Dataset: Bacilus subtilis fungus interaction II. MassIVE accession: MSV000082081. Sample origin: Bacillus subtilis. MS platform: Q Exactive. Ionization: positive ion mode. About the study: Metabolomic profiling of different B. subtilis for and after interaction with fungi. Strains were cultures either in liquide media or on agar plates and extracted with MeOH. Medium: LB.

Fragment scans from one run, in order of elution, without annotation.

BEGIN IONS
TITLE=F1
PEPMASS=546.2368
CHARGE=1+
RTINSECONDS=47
203.1028 100
245.0770 14
227.0666 10
199.0715 6
215.1396 6
217.0823 4
216.1429 4
181.0611 4
230.1136 3
185.0924 3
298.1394 3
116.0708 2
231.1172 2
332.1414 2
END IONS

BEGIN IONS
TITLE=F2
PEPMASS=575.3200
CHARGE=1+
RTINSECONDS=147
575.3173 100
462.2329 39
365.1802 13
445.2060 6
558.2910 5
348.1904 5
235.1055 5
222.1217 4
268.1268 4
138.0526 3
348.1525 2
461.2471 1
155.0427 1
444.2247 1
END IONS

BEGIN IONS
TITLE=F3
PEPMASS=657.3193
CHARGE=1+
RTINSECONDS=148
657.3168 100
556.2751 22
595.3219 15
459.2223 10
639.3139 4
362.1688 3
86.0965 3
613.2988 3
274.1528 3
215.1397 2
510.2684 2
316.1632 2
129.1021 1
229.1552 1
230.0766 1
336.1532 1
84.0809 1
245.1128 1
201.1239 1
300.1908 1
387.2382 1
231.0762 1
110.0714 1
538.2606 1
244.1283 1
235.1057 1
344.1581 1
231.0972 1
END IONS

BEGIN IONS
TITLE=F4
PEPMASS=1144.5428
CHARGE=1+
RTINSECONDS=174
1144.5389 100
369.1880 32
523.2634 13
484.2142 11
159.0509 6
865.4642 6
440.2240 5
501.2475 4
421.1861 4
466.2075 4
347.2045 4
359.2073 3
1011.5091 3
296.0970 3
358.2563 3
1091.6180 3
729.6105 3
274.0775 3
847.1093 3
196.9412 3
END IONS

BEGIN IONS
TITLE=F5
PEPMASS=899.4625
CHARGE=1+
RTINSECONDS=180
855.4367 100
899.4617 97
404.1558 30
347.2058 6
446.2787 6
503.2249 5
110.0716 4
596.0246 4
233.0418 4
366.9369 4
86.0971 3
87.0481 3
END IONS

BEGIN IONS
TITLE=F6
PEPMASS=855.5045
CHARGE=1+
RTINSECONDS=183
360.1920 100
263.1392 58
298.1758 38
397.2464 36
197.1282 32
496.3141 24
199.1080 17
169.1335 15
369.2502 7
296.1970 6
280.1654 6
126.0551 5
478.2996 4
459.2635 4
379.2331 4
155.0821 4
229.1548 4
855.5020 3
468.3166 3
764.3198 3
315.7603 3
144.1458 3
181.1364 3
194.8116 3
76.9639 2
END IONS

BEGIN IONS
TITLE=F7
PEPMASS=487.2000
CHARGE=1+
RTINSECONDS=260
345.1378 100
319.1216 91
187.0279 79
225.0801 69
301.1105 46
205.0385 26
207.0695 26
363.1485 25
337.1319 16
397.1693 15
169.0172 13
251.0954 10
213.0435 10
243.0905 7
423.1833 5
197.0127 5
248.0963 5
327.1256 5
342.1380 5
233.0847 5
269.1053 4
487.2020 4
441.1956 4
321.1368 4
210.0442 3
386.1637 3
405.1758 3
215.0228 2
END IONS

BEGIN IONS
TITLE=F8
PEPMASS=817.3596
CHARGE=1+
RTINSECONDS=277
501.3039 100
817.3604 83
663.3613 26
176.9927 19
321.0364 18
195.0029 16
246.9976 11
228.9899 4
339.0445 4
148.9634 3
350.3319 3
615.3622 3
194.0064 2
88.9277 2
END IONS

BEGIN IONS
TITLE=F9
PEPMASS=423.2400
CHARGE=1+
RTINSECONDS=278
423.2358 100
251.1252 16
195.0993 13
109.1015 5
229.1442 5
155.1059 1
135.1097 1
173.1174 1
266.2198 1
END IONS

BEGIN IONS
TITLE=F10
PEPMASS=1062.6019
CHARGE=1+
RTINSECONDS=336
1062.6130 100
409.2241 17
338.1887 11
499.2190 9
818.4287 4
481.2110 3
725.3884 3
287.9091 3
271.7865 3
393.2294 2
285.8983 2
373.6531 2
94.8681 2
172.0089 2
253.8960 2
129.0326 2
END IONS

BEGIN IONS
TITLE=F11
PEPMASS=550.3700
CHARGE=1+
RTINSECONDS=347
322.1650 100
509.2794 99
378.2292 77
276.1597 63
490.3486 46
225.0759 34
360.2171 34
216.1388 32
304.1544 29
226.0794 19
258.1486 18
207.0652 16
438.2180 16
217.1235 15
262.1443 9
179.0694 9
161.0595 8
192.0653 7
298.3453 7
308.1487 7
208.0699 7
148.0760 6
453.2137 5
151.0758 5
388.2831 5
189.1277 5
233.1308 5
244.1332 5
END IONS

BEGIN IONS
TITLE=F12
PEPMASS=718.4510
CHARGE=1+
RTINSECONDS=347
718.4513 100
195.0029 21
658.4302 18
270.1492 12
288.1599 11
334.1651 10
242.1541 9
598.4028 9
316.1557 8
602.3659 5
577.5182 4
196.0067 4
352.1760 3
243.1391 3
192.1882 3
378.7967 3
390.2511 3
129.8368 2
83.0610 2
115.0046 2
120.0069 2
END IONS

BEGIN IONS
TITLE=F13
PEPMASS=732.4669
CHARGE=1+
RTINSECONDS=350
732.4676 100
306.1703 19
672.4482 14
242.1539 13
260.1648 11
288.1596 5
591.5391 4
560.3203 4
500.3009 4
324.1818 4
243.1371 3
516.8344 3
270.1513 3
244.1686 3
195.0030 3
612.4288 3
388.1755 3
91.9253 2
488.1281 2
223.1578 2
85.8921 2
END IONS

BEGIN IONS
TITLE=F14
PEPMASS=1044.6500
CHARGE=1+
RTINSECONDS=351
1044.6619 100
688.9218 12
391.2697 11
512.0533 8
898.2672 8
1023.8580 7
550.8419 7
590.2676 7
274.1937 7
91.1225 5
END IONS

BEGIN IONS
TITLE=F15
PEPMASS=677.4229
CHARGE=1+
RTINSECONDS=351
677.4251 100
617.4040 46
505.2776 33
279.0868 11
565.2995 9
393.1533 9
189.0912 4
261.0759 4
233.0819 3
536.4712 3
449.2155 3
297.0999 2
566.4382 2
455.8225 2
237.9386 2
207.1019 2
123.0810 2
217.0859 2
89.9595 2
END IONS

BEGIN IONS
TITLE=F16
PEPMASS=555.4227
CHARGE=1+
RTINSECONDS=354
443.2874 100
331.1626 90
391.2829 82
254.1387 22
168.9644 16
END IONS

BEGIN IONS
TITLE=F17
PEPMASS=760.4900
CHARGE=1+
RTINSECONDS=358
293.1734 100
237.1096 95
320.1490 50
338.1615 22
316.1549 22
274.1443 21
700.4764 17
276.1602 17
421.2546 16
391.2826 15
648.4536 13
415.4650 11
244.8615 11
666.1119 11
230.9277 10
171.1788 10
248.2513 9
END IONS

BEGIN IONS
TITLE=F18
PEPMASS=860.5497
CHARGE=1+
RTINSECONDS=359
860.5508 100
314.1753 24
800.5320 14
360.1815 11
332.1855 10
268.1695 10
378.1931 9
296.1639 9
342.1716 7
286.1815 5
740.5065 3
628.3859 2
270.1863 2
269.1542 2
625.7006 2
568.3662 2
256.1702 2
222.9542 1
241.1579 1
617.9356 1
821.5804 1
133.0654 1
777.4692 1
468.8231 1
285.8017 1
91.1026 1
91.9254 1
107.0160 1
END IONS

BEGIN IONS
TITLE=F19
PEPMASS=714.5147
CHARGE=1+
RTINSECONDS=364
269.1020 100
164.0088 63
251.0913 61
120.9662 52
325.1657 28
573.4839 25
233.0819 20
551.4991 18
95.0857 10
671.4582 9
205.0854 7
631.3880 6
333.2064 6
358.6576 5
311.1127 5
568.9999 5
477.3628 5
153.9500 5
267.2032 5
138.1526 5
END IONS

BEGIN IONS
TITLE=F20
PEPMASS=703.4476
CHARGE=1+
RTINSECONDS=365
195.0032 100
509.4569 12
703.4454 6
531.4382 5
81.0701 4
176.9932 4
END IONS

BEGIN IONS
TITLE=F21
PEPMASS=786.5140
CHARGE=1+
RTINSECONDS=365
786.5140 100
300.1591 16
346.1656 16
726.4924 13
282.1490 13
254.1543 11
318.1697 11
272.1645 8
364.1767 6
328.1551 6
614.3672 4
554.3469 4
255.1379 3
442.2203 3
273.1488 3
666.4725 3
226.1594 3
227.1432 3
310.1439 2
674.3898 2
199.0763 2
171.0810 2
531.2962 2
173.0599 2
256.1701 1
217.0870 1
301.1443 1
216.0999 1
END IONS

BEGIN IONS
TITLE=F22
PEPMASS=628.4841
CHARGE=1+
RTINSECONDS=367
225.0762 100
322.1653 55
207.0655 20
304.1534 15
276.1593 14
281.1382 13
179.0708 11
161.0602 11
299.1498 10
189.0546 8
434.2900 7
411.2744 7
133.0650 3
217.1223 3
192.0656 3
568.3992 2
END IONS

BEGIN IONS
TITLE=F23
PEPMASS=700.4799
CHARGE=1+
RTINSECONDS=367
700.4773 100
320.1494 21
640.4559 12
528.3301 11
256.1334 11
274.1439 8
302.1384 7
246.1491 6
228.1386 6
416.2050 6
588.3512 4
292.1541 4
164.0083 3
173.0600 2
201.1273 2
229.1219 2
120.9662 2
284.1273 2
317.1715 2
445.2570 2
261.1099 1
584.3936 1
230.1547 1
165.0552 1
187.0758 1
183.0657 1
559.4700 1
200.1439 1
END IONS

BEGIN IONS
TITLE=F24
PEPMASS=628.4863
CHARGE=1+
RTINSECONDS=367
225.0762 100
322.1654 63
207.0661 20
434.2881 16
281.1391 15
299.1483 14
276.1592 13
304.1535 12
161.0596 12
179.0711 12
411.2755 10
263.1271 5
337.2012 4
189.0554 3
197.0808 3
269.1980 3
601.9985 3
133.0650 3
151.0765 2
267.9658 2
277.8419 2
184.8853 2
END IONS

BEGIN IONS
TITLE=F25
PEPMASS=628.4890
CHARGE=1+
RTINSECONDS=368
225.0762 100
322.1653 64
281.1388 35
207.0655 25
434.2913 12
337.2013 11
304.1539 10
276.1585 9
299.1488 9
411.2720 7
179.0699 6
115.0445 6
END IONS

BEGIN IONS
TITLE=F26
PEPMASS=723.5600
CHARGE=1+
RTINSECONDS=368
320.1494 100
274.1437 22
256.1333 20
302.1380 14
228.1385 9
376.2130 6
292.1553 5
246.1482 5
338.1606 5
719.6251 4
193.8395 4
87.8666 3
144.0848 3
END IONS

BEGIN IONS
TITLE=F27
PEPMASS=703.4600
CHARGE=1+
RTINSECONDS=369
195.0031 100
509.4554 8
109.1014 2
81.0701 2
95.0858 2
END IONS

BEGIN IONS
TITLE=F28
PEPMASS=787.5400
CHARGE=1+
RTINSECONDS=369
787.5424 100
727.5234 27
195.0033 11
705.5450 9
305.1506 7
615.4056 7
277.1559 4
361.2130 4
346.1678 4
323.1617 3
675.4124 3
193.1339 2
414.7013 2
546.6569 2
282.1471 2
351.2304 2
231.1496 2
347.1718 2
END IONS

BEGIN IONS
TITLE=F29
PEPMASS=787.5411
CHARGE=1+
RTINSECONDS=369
787.5431 100
727.5225 28
195.0034 15
705.5471 7
305.1499 5
300.1608 3
545.3574 3
347.1701 3
277.1547 2
615.3948 2
301.1633 2
361.2103 2
346.1679 2
351.2269 2
306.2068 2
193.1341 1
258.9741 1
191.8309 1
END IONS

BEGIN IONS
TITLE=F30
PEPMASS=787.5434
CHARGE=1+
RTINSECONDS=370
787.5448 100
727.5221 22
195.0028 22
361.2153 4
277.1550 3
675.4203 3
777.4117 3
705.5398 3
555.4482 3
505.0097 3
219.1120 2
366.8365 2
292.0777 2
217.8124 2
534.4087 2
190.8842 2
END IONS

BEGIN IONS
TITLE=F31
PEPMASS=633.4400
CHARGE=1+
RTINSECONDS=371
633.4353 100
521.3094 30
409.1833 10
297.0583 1
391.1732 1
503.3039 1
532.3839 1
END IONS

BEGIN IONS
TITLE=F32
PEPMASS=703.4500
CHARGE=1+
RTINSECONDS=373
195.0031 100
509.4579 14
109.1013 3
95.0856 3
85.1011 3
97.1011 2
END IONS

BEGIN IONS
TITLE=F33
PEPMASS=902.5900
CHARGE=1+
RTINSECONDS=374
902.5982 100
296.1639 23
342.1705 22
314.1747 18
842.5751 11
406.1877 10
370.1661 6
670.4294 6
388.1775 5
324.1602 5
332.1862 5
782.5531 5
268.1689 4
336.9957 3
616.7379 3
351.6882 2
END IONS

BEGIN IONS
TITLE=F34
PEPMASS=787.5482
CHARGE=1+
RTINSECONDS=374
787.5448 100
195.0036 40
305.1496 19
727.5231 15
277.1532 5
705.5375 4
615.4031 4
82.1188 3
257.0843 3
288.2557 3
END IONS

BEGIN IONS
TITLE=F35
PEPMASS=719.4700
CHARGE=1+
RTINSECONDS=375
719.4710 100
195.0030 21
607.3475 12
265.0704 9
659.4576 4
247.0601 4
335.2190 3
196.0063 3
283.0807 3
533.2734 3
702.4120 2
197.0079 2
221.0812 2
219.0647 2
377.8539 2
663.4082 2
316.6985 2
181.9807 2
288.0620 2
END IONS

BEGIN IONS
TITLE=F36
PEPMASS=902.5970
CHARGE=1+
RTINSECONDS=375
902.5962 100
842.5707 23
342.1726 21
296.1630 20
406.1875 17
314.1752 15
324.1590 11
388.1756 10
370.1638 10
670.4327 9
782.5557 5
268.1697 5
730.4469 4
293.1719 3
240.7728 3
169.8764 3
748.6068 3
200.1169 3
END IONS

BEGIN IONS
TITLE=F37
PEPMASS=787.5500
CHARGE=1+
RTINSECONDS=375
787.5441 100
195.0033 43
305.1496 19
727.5168 19
259.1425 6
277.1560 5
470.2687 4
545.3562 4
208.7681 4
705.5446 4
167.1345 4
226.7635 4
178.0952 3
END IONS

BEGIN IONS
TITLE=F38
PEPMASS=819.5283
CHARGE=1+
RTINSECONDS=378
819.5221 100
259.0963 37
305.1019 31
323.1124 29
759.5007 20
231.1026 17
277.1067 16
287.0909 16
213.0911 12
198.9742 11
647.3749 9
241.0857 8
751.4506 8
281.1012 7
445.2557 6
263.0904 3
235.0965 3
261.1128 3
475.2281 3
249.1110 2
295.1180 2
215.1068 2
243.1009 2
703.4426 2
199.0755 2
185.0961 2
217.0866 2
708.2865 2
END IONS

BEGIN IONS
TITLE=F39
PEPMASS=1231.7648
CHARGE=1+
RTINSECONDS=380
219.1747 100
1157.6924 54
1198.7654 23
1231.7756 16
369.2049 15
203.1425 12
1156.6733 10
1118.6333 10
1129.7014 10
413.2307 9
301.1775 8
631.3965 8
427.2469 8
937.5508 7
1117.6157 6
703.4141 6
733.4271 6
719.4106 5
1175.6973 5
1119.6370 5
994.6124 3
1174.6927 3
1213.7562 3
993.6062 3
1158.6843 3
259.1687 3
954.5399 2
1089.6173 2
END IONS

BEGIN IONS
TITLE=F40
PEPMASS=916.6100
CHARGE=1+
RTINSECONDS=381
916.6133 100
314.1747 27
332.1874 18
286.1803 15
856.5959 10
378.1922 9
360.1823 5
296.1645 4
268.1683 3
684.4426 3
342.1678 3
269.1530 3
324.1586 2
470.3384 2
END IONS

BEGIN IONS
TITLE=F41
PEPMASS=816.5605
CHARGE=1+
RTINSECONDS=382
816.5618 100
293.1722 55
320.1487 15
391.2835 13
756.5363 11
366.2019 9
362.1610 5
316.1551 5
137.0573 3
288.1601 3
297.8193 3
274.1458 2
467.9669 2
242.9768 2
141.1273 2
78.0437 2
326.9769 2
400.2160 2
103.0220 2
END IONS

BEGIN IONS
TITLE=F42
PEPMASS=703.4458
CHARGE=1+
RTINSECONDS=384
195.0032 100
509.4551 12
109.1014 4
95.0855 4
176.9927 4
83.0859 2
END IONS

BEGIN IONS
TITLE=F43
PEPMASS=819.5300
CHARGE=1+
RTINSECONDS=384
819.5255 100
323.1115 39
259.0970 39
305.1022 28
287.0908 27
245.0810 25
751.4514 21
198.9742 19
241.0862 10
239.0912 9
231.1028 7
277.1071 6
625.8581 6
759.4999 6
379.1743 6
528.9496 5
221.0808 5
553.8600 5
213.0916 5
408.8901 5
261.1873 4
END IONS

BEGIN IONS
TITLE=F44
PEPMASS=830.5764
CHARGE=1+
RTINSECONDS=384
830.5764 100
288.1598 21
334.1650 18
260.1642 17
770.5552 12
306.1684 8
658.4319 7
270.1498 6
546.3064 5
316.1545 5
242.1552 4
374.1588 3
400.2472 2
352.1780 2
233.1549 2
261.1490 2
718.4557 2
710.5413 2
202.1596 1
434.1796 1
187.0756 1
528.2896 1
293.8759 1
172.9836 1
END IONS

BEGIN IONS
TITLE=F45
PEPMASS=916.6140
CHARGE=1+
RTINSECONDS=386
916.6145 100
314.1740 16
856.5961 12
332.1854 12
360.1818 7
286.1820 5
378.1937 5
296.1632 4
342.1711 4
796.5770 4
268.1687 3
756.7689 3
432.4833 3
249.0097 3
303.9113 3
END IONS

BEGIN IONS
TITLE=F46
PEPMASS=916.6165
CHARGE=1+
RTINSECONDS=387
916.6119 100
360.1809 12
296.1649 12
314.1757 11
856.6041 8
342.1709 7
588.1537 7
477.9003 7
535.9241 6
231.0136 6
END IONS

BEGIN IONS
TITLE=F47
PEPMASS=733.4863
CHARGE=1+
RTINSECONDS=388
733.4868 100
279.0864 32
297.0963 14
237.0760 12
233.0807 11
251.0917 10
673.4647 8
261.0754 6
205.0864 5
215.0698 4
207.1018 4
235.0961 4
353.1594 3
561.3447 3
621.3621 3
189.0915 3
217.0865 3
187.0756 3
289.1434 2
191.0703 2
449.2165 2
175.0754 2
219.0660 2
447.3474 2
361.2370 2
177.0917 1
161.0966 1
147.0807 1
END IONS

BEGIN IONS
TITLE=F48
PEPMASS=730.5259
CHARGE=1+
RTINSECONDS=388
730.5238 100
391.2824 46
294.1334 30
477.3188 28
312.1428 14
195.0030 14
171.0656 6
417.2988 5
230.1185 3
365.1960 3
220.1354 2
248.1291 2
279.1569 2
305.1746 2
266.1418 2
536.4833 2
169.0476 2
81.0318 1
234.9941 1
100.9180 1
276.1244 1
188.1081 1
206.1189 1
132.9444 1
105.8802 1
161.0534 1
221.1406 1
232.1904 1
END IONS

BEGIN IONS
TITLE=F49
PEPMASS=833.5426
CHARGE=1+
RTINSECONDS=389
833.5400 100
277.1068 56
295.1171 51
259.0957 22
355.0686 19
299.0609 19
91.0574 19
231.1022 19
249.1126 18
765.4650 16
198.9745 16
213.0918 14
356.0727 14
239.0957 8
167.0558 7
286.0083 6
285.0084 6
305.1017 5
300.0616 5
643.9113 4
337.1284 4
554.3932 4
491.8507 4
424.7508 4
393.6613 4
109.0588 3
110.8541 3
END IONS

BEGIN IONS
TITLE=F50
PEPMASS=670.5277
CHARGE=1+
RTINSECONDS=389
253.0708 100
181.0496 49
309.1328 41
209.0813 35
163.0755 19
235.0605 19
207.0661 19
327.1438 13
181.0858 12
153.0548 8
191.0698 5
271.0818 4
135.0804 4
225.0766 3
383.2067 3
447.3484 3
448.2106 2
106.8941 2
END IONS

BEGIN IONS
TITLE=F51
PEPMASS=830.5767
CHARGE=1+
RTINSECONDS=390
830.5768 100
288.1596 11
770.5519 11
242.1543 10
270.1478 9
334.1660 8
486.2832 6
352.1765 5
260.1655 5
658.4288 5
243.1386 4
710.5370 3
316.1566 2
306.1683 2
214.1598 2
215.1438 2
598.4106 1
546.3024 1
298.1436 1
289.1419 1
718.4529 1
304.6664 1
END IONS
